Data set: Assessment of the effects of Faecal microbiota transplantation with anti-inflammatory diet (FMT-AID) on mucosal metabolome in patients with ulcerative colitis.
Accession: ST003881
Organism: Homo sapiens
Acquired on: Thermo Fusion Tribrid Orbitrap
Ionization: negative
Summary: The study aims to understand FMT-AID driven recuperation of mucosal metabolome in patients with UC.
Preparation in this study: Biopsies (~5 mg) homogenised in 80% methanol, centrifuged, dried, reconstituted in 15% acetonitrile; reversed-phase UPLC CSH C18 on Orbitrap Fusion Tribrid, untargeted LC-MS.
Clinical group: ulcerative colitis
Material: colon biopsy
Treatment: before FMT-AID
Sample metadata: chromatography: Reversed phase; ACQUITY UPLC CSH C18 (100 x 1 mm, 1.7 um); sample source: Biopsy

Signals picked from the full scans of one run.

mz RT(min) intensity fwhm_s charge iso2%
105.0191 1.29 8.2e4 9 - -
89.0153 1.29 4.5e4 27 - -
156.8657 1.29 1.9e4 30 - -
310.9788 1.29 1.3e4 16 - -
176.8367 1.29 1.2e4 34 - -
416.9737 1.29 1.1e4 16 - -
161.9136 1.29 9.9e3 18 - -
159.9391 1.29 9.6e3 14 - -
275.8896 1.32 2.3e4 25 - -
283.8349 1.32 1.3e4 18 - -
280.0364 1.32 1.1e4 12 - -
223.8316 1.35 5.5e4 42 - -
208.9832 1.35 4.3e4 23 - -
268.8704 1.35 3.1e4 26 - -
154.8687 1.35 2.6e4 46 - -
439.0164 1.35 2.5e4 16 - -
314.8966 1.35 2.1e4 14 - -
260.9252 1.35 1.5e4 23 - -
254.9024 1.35 1.2e4 21 - -
188.8660 1.35 1.2e4 25 - -
421.0058 1.35 1.2e4 11 - -
334.0976 1.35 1.0e4 16 - -
383.8088 1.35 9.7e3 7 - -
434.8640 1.35 9.6e3 11 - -
261.8735 1.35 8.6e3 9 - -
156.9252 1.38 1.1e5 30 - -
89.0334 1.38 4.0e4 18 - -
252.9054 1.38 3.9e4 26 - -
336.8876 1.38 2.4e4 21 - -
359.8796 1.38 1.7e4 34 - -
330.8706 1.38 1.6e4 21 - -
278.8992 1.38 1.4e4 21 - -
460.9982 1.38 1.2e4 14 - -
341.7936 1.38 9.3e3 11 - -
221.8345 1.41 8.0e4 42 - -
231.8634 1.41 2.4e4 23 - -
274.8874 1.41 2.3e4 25 - -
197.8018 1.41 2.2e4 21 - -
208.8670 1.41 1.8e4 37 - -
136.9176 1.41 1.5e4 25 - -
